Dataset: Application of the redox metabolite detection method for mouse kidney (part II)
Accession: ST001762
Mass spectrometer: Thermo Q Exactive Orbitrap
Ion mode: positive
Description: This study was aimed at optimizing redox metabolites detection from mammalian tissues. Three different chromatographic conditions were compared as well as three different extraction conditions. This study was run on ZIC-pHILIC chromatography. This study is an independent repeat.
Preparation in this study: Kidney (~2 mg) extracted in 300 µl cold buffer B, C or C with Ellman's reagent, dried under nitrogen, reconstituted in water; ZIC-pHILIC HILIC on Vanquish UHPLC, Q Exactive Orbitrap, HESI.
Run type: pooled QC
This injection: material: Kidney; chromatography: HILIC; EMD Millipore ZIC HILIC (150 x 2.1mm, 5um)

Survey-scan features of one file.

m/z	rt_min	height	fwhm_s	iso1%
212.104	6.45	1.8e5	18	-
399.251	6.45	1.3e5	94	-
114.055	6.45	1.2e5	18	-
448.291	6.45	7.7e4	43	-
365.193	6.45	6.5e4	9	-
238.092	6.45	6.5e4	12	-
814.686	6.45	6.3e4	9	-
164.092	6.45	6.3e4	21	-
146.081	6.48	1.4e5	22	-
232.118	6.48	8.9e4	18	-
427.074	6.48	8.5e4	19	-
407.212	6.48	7.7e4	9	-
101.017	6.48	6.3e4	31	-
119.016	6.50	7.0e5	16	-
136.043	6.50	1.6e5	16	-
263.171	6.50	8.8e4	10	-
512.159	6.50	8.2e4	21	-
138.049	6.53	4.4e5	13	-
201.087	6.53	2.7e5	18	-
313.143	6.53	1.7e5	98	-
445.180	6.53	1.6e5	22	-
138.062	6.53	1.1e5	10	-
371.316	6.53	8.5e4	89	-
245.186	6.53	6.8e4	15	-
112.051	6.55	6.9e5	21	-
423.197	6.55	5.7e5	21	23
159.076	6.55	4.1e5	19	-
218.113	6.55	4.0e5	18	-
166.086	6.55	3.4e5	40	-
199.063	6.55	3.3e5	21	-
260.053	6.55	2.7e5	28	26
339.264	6.55	2.4e5	98	-
138.060	6.55	2.2e5	19	-
141.066	6.55	2.1e5	25	-
198.087	6.55	2.1e5	21	-
168.066	6.55	2.0e5	51	-
265.014	6.55	2.0e5	18	-
407.269	6.55	1.9e5	107	37
240.096	6.55	1.7e5	37	-
224.992	6.55	1.6e5	15	-
466.203	6.55	1.3e5	18	-
342.213	6.55	1.3e5	21	-
487.179	6.55	1.3e5	15	-
395.048	6.55	1.2e5	12	-
423.027	6.55	1.1e5	16	-
312.992	6.55	1.1e5	18	-
173.092	6.55	1.1e5	22	-
572.489	6.55	9.8e4	83	-
325.160	6.55	9.6e4	27	-
488.184	6.55	9.3e4	18	-
290.099	6.55	8.9e4	13	-
512.174	6.55	8.7e4	19	-
140.062	6.55	8.5e4	15	-
130.061	6.55	8.4e4	19	-
184.108	6.55	8.3e4	31	-
373.066	6.55	8.3e4	9	-
111.055	6.55	8.3e4	19	-
465.169	6.55	8.3e4	18	-
289.212	6.55	8.2e4	15	-
207.043	6.55	8.0e4	16	-
415.098	6.55	7.4e4	21	-
457.182	6.55	6.2e4	16	-
508.276	6.58	4.8e5	19	32
284.197	6.58	4.0e5	104	-
231.000	6.58	2.8e5	18	-
275.160	6.58	2.8e5	21	-
266.075	6.58	2.2e5	24	-
286.996	6.58	2.1e5	16	-
838.164	6.58	1.8e5	19	-
464.374	6.58	1.3e5	74	46
417.029	6.58	1.3e5	12	-
445.010	6.58	1.3e5	15	-
310.071	6.58	1.3e5	13	-
824.188	6.58	1.2e5	18	-
343.161	6.58	1.2e5	22	-
371.129	6.58	1.1e5	24	-
430.108	6.58	1.1e5	10	-
275.123	6.58	9.6e4	24	-
175.108	6.58	9.3e4	15	-
228.134	6.58	9.0e4	25	-
273.253	6.58	8.1e4	82	-
399.347	6.58	7.1e4	59	-
426.199	6.58	7.0e4	12	-
246.974	6.58	6.3e4	7	-
532.385	6.58	6.1e4	25	-
289.176	6.60	1.9e5	19	-
186.112	6.60	1.2e5	28	-
481.153	6.60	1.0e5	15	-
269.113	6.63	1.1e5	34	-
340.186	6.63	7.2e4	13	-
239.102	6.63	6.1e4	19	-
205.118	6.65	6.5e4	12	-
191.103	6.68	8.8e5	22	7
318.166	6.68	4.9e5	18	15
245.161	6.68	1.4e5	24	-
196.044	6.68	1.0e5	31	-
340.148	6.68	8.9e4	16	-
120.090	6.68	6.9e4	19	-
476.198	6.68	6.7e4	22	-
447.116	6.68	6.7e4	9	-
230.113	6.68	6.6e4	16	-
295.129	6.70	9.2e5	22	16
224.113	6.70	4.8e5	43	-
174.998	6.70	3.4e5	21	-
322.187	6.70	2.3e5	21	-
245.077	6.70	1.5e5	21	-
274.128	6.70	1.3e5	16	-
213.084	6.70	1.0e5	24	-
352.124	6.70	9.2e4	16	-
195.061	6.70	9.0e4	31	-
297.144	6.70	8.3e4	33	-
187.071	6.70	6.7e4	21	-
229.155	6.73	3.6e5	21	-
246.095	6.73	1.7e5	18	-
283.126	6.73	1.6e5	16	-
198.112	6.73	6.4e4	55	-
256.129	6.75	1.8e5	21	-
419.069	6.75	1.6e5	19	-
407.999	6.75	1.5e5	36	-
292.175	6.75	1.0e5	33	-
171.100	6.75	9.1e4	34	-
317.111	6.75	7.6e4	16	-
340.972	6.75	7.6e4	18	-
241.999	6.78	4.6e5	49	-
267.059	6.78	4.1e5	15	-
249.101	6.78	3.9e5	48	-
234.077	6.78	3.7e5	31	-
187.108	6.78	3.2e5	21	-
182.048	6.78	2.5e5	18	-
404.153	6.78	2.3e5	15	-
198.099	6.78	1.8e5	21	-
220.118	6.78	1.5e5	22	-
451.007	6.78	1.5e5	22	-
308.124	6.78	1.4e5	16	-
187.058	6.78	1.3e5	19	-
190.013	6.78	1.2e5	21	-
319.186	6.78	1.2e5	19	-
319.223	6.78	1.2e5	16	-
425.214	6.78	9.0e4	16	-
294.181	6.78	8.8e4	21	-
382.171	6.78	8.4e4	18	-
231.134	6.78	7.8e4	13	-
306.118	6.78	7.6e4	13	-
190.997	6.78	6.6e4	15	-
153.041	6.80	7.1e5	19	-
204.134	6.80	6.4e5	21	10
175.023	6.80	4.7e5	19	-
282.083	6.80	3.3e5	19	14
286.104	6.80	8.7e4	48	-
389.032	6.80	8.0e4	16	-
165.091	6.80	6.7e4	24	-
205.064	6.80	6.4e4	24	-
299.100	6.80	6.3e4	16	-
156.077	6.80	6.3e4	39	-
75.026	6.80	6.2e4	15	-
282.119	6.83	9.1e5	21	-
251.069	6.83	6.5e5	67	10
631.124	6.83	2.7e5	10	27
197.005	6.83	2.3e5	15	-
303.082	6.83	1.4e5	19	-
200.122	6.83	1.3e5	21	-
224.103	6.83	1.3e5	22	-
250.051	6.83	1.2e5	34	-
367.144	6.83	1.0e5	19	-
358.186	6.83	1.0e5	21	-
412.983	6.83	9.0e4	13	-
217.082	6.85	1.4e5	21	-
351.007	6.85	1.3e5	13	-
545.461	6.85	1.1e5	59	-
146.027	6.85	1.0e5	39	-
216.030	6.85	9.5e4	24	-
149.100	6.85	7.9e4	22	-
254.969	6.85	7.7e4	15	-
105.074	6.88	1.9e5	19	-
180.113	6.88	9.8e4	18	-
188.128	6.90	5.6e5	22	11
196.097	6.90	6.3e4	18	-
160.097	6.93	6.2e5	19	-
357.213	6.93	1.1e5	19	-
103.050	6.93	1.1e5	21	-
144.138	6.93	8.0e4	82	-
374.959	6.93	7.7e4	10	-
214.948	6.93	7.2e4	15	-
344.229	6.93	6.4e4	21	-
167.107	6.93	6.4e4	34	-
180.069	6.93	6.2e4	15	-
170.087	6.95	9.0e5	15	-
176.992	6.95	7.2e5	18	-
257.074	6.95	6.4e5	22	-
616.177	6.95	6.2e5	89	48
172.037	6.95	5.3e5	18	-
170.085	6.95	5.2e5	10	-
198.974	6.95	4.1e5	18	-
228.196	6.95	3.3e5	170	-
217.118	6.95	2.7e5	40	-
304.102	6.95	2.6e5	15	-
273.048	6.95	2.6e5	24	-
200.068	6.95	2.5e5	19	-
244.111	6.95	2.2e5	19	-
197.053	6.95	1.8e5	18	-
235.092	6.95	1.8e5	16	-
185.165	6.95	1.7e5	36	-
128.953	6.95	1.6e5	51	-
352.171	6.95	1.5e5	15	-
160.133	6.95	1.4e5	22	-
126.055	6.95	1.3e5	55	-
98.984	6.95	1.3e5	25	-
81.045	6.95	1.3e5	19	-
139.112	6.95	1.1e5	74	-
786.600	6.95	9.5e4	36	-
220.129	6.95	8.0e4	16	-
244.118	6.95	6.7e4	43	-
481.058	6.98	6.4e5	16	18
280.150	6.98	4.5e5	21	-
391.284	6.98	3.3e5	113	-
158.045	6.98	3.1e5	16	-
272.089	6.98	2.5e5	13	-
170.082	6.98	2.4e5	10	-
456.163	6.98	1.3e5	12	-
274.085	6.98	1.0e5	24	-
199.069	6.98	1.0e5	19	-
234.134	6.98	8.9e4	40	-
203.183	6.98	8.6e4	85	-
268.042	6.98	8.5e4	18	-
270.217	6.98	6.9e4	33	-
117.102	6.98	6.5e4	48	-
358.980	6.98	6.2e4	16	-
175.071	7.00	6.4e5	16	-
166.072	7.00	6.3e5	34	11
192.074	7.00	3.8e5	18	-
125.090	7.00	2.4e5	22	-
173.055	7.00	1.8e5	27	-
646.999	7.00	1.1e5	13	-
117.091	7.00	8.3e4	42	-
277.103	7.00	8.3e4	25	-
503.040	7.00	7.5e4	18	-
211.169	7.00	6.4e4	19	-
131.090	7.03	2.7e5	21	-
302.160	7.03	2.6e5	18	-
200.164	7.03	1.7e5	98	-
198.124	7.03	1.5e5	18	-
109.076	7.03	1.4e5	19	-
118.083	7.03	1.2e5	6	-
318.154	7.03	1.0e5	18	-
129.102	7.03	9.0e4	22	-
222.145	7.03	8.7e4	15	-
248.070	7.03	6.7e4	13	-
354.150	7.03	6.2e4	15	-
395.097	7.05	7.1e5	16	13
125.071	7.05	3.1e5	59	-
182.190	7.05	2.2e5	51	-
230.139	7.05	1.6e5	22	-
250.038	7.05	1.4e5	22	-
243.170	7.05	1.1e5	16	-
120.090	7.05	1.1e5	21	-
150.112	7.05	9.9e4	85	-
177.148	7.05	9.2e4	88	-
182.022	7.05	8.6e4	16	-
115.075	7.05	7.4e4	42	-
184.181	7.05	7.1e4	12	-
216.123	7.07	2.0e5	40	-
126.102	7.07	1.6e5	16	-
252.159	7.07	1.2e5	28	-
391.128	7.07	9.3e4	33	-
82.014	7.07	7.1e4	15	-
84.081	7.07	6.2e4	16	-
139.018	7.07	6.2e4	48	-
171.090	7.10	9.1e5	21	-
267.038	7.10	6.5e5	22	-
176.092	7.10	6.3e5	18	10
288.203	7.10	4.1e5	28	-
322.055	7.10	3.5e5	27	-
96.068	7.10	1.9e5	18	-
321.122	7.10	1.8e5	21	-
77.091	7.10	1.5e5	21	-
240.142	7.10	1.1e5	91	-
339.176	7.10	9.6e4	16	-
356.218	7.10	9.5e4	16	-
733.255	7.10	7.5e4	13	-
618.182	7.10	6.6e4	9	-
361.366	7.10	6.5e4	28	-
566.111	7.12	4.3e5	15	25
472.017	7.12	4.0e5	27	-
269.034	7.12	2.4e5	22	-
506.054	7.12	2.0e5	22	30
260.197	7.12	1.9e5	30	-
473.008	7.12	1.7e5	24	-
568.090	7.12	1.1e5	19	-
452.177	7.12	1.0e5	15	-
151.096	7.12	9.7e4	89	-
196.001	7.12	9.5e4	18	-
287.160	7.12	9.5e4	19	-
223.049	7.12	8.2e4	21	-
372.959	7.12	6.6e4	12	-
162.050	7.12	6.3e4	12	-
277.199	7.15	2.0e5	154	-
222.043	7.15	1.3e5	30	-
309.129	7.15	1.1e5	22	-
120.091	7.15	7.9e4	12	-
266.076	7.17	2.2e5	18	-
227.114	7.20	4.2e5	19	-
332.170	7.20	2.6e5	18	-
147.076	7.20	1.7e5	22	-
205.101	7.20	1.3e5	16	-
164.074	7.20	1.3e5	16	-
147.047	7.20	1.2e5	16	-
352.974	7.20	1.2e5	28	-
807.572	7.20	1.0e5	56	-
307.084	7.20	1.0e5	18	-
193.143	7.20	9.7e4	88	-
384.187	7.20	9.2e4	34	-
157.122	7.20	8.8e4	88	-
275.087	7.20	8.5e4	43	-
919.038	7.20	8.4e4	12	-
264.079	7.20	6.9e4	25	-
320.116	7.20	6.7e4	15	-
270.145	7.20	6.4e4	18	-
358.198	7.20	6.1e4	7	-
217.154	7.22	4.2e5	18	-
492.996	7.22	3.3e5	28	-
486.988	7.22	3.2e5	21	20
307.059	7.22	1.6e5	15	-
304.248	7.22	1.6e5	104	-
280.121	7.22	1.1e5	19	-
262.103	7.22	9.1e4	16	-
260.160	7.22	9.1e4	16	-
113.107	7.22	8.8e4	31	-
260.124	7.22	8.3e4	24	-
113.060	7.22	7.5e4	57	-
213.160	7.22	7.4e4	88	-
317.149	7.22	7.1e4	36	-
308.134	7.25	2.0e5	21	-
87.351	7.25	1.6e5	15	-
830.128	7.25	1.4e5	19	-
325.124	7.25	1.3e5	16	-
87.349	7.25	1.2e5	16	-
368.191	7.25	1.2e5	15	-
808.147	7.27	5.9e5	19	34
234.043	7.27	5.5e5	53	-
457.112	7.27	4.6e5	18	23
310.176	7.27	1.9e5	22	-
176.128	7.27	1.3e5	25	-
266.113	7.27	1.2e5	18	-
151.112	7.27	1.1e5	89	-
379.153	7.27	1.1e5	15	-
192.087	7.27	8.4e4	16	-
303.155	7.27	7.8e4	28	-
294.227	7.27	7.8e4	55	-
284.086	7.27	7.2e4	10	-
285.058	7.27	6.9e4	15	-
439.101	7.30	6.2e5	18	23
263.076	7.30	6.1e5	24	-
348.070	7.30	5.8e5	19	11
564.096	7.30	3.1e5	12	-
194.085	7.30	3.0e5	97	-
443.071	7.30	8.7e4	16	-
376.153	7.30	8.0e4	13	-
329.041	7.30	7.3e4	7	-
215.158	7.30	6.6e4	70	-
281.080	7.30	6.2e4	9	-
303.082	7.32	1.4e5	18	-
907.116	7.32	1.4e5	15	54
314.161	7.32	1.2e5	18	-
128.107	7.32	1.0e5	91	-
245.065	7.32	1.0e5	31	-
389.203	7.32	8.3e4	13	-
158.100	7.32	7.3e4	21	-
230.027	7.35	6.6e5	31	-
253.103	7.35	6.5e5	22	11
240.109	7.35	5.6e5	22	-
116.066	7.35	3.8e5	15	-
138.055	7.35	3.2e5	9	-
187.108	7.35	2.9e5	18	-
308.091	7.35	2.0e5	21	-
116.076	7.35	1.9e5	19	-
246.001	7.35	1.5e5	27	-
116.104	7.35	1.4e5	18	-
175.126	7.35	1.3e5	28	-
144.029	7.35	1.3e5	24	-
384.151	7.35	1.2e5	13	-
431.021	7.35	1.0e5	18	-
388.154	7.35	9.0e4	15	-
432.120	7.35	8.9e4	9	-
156.102	7.35	8.0e4	10	-
207.043	7.35	7.9e4	16	-
235.046	7.35	7.0e4	10	-
190.035	7.37	6.3e5	22	-
416.146	7.37	5.1e5	16	16
116.074	7.37	4.2e5	18	-
257.124	7.37	3.7e5	30	14
242.124	7.37	2.3e5	21	-
214.091	7.37	2.2e5	147	-
337.160	7.37	2.2e5	19	-
146.118	7.37	1.3e5	16	-
256.048	7.37	1.2e5	28	-
354.202	7.37	1.1e5	21	-
630.106	7.37	9.6e4	13	-
419.069	7.37	8.9e4	15	-
116.079	7.37	8.4e4	13	-
150.998	7.37	8.3e4	15	-
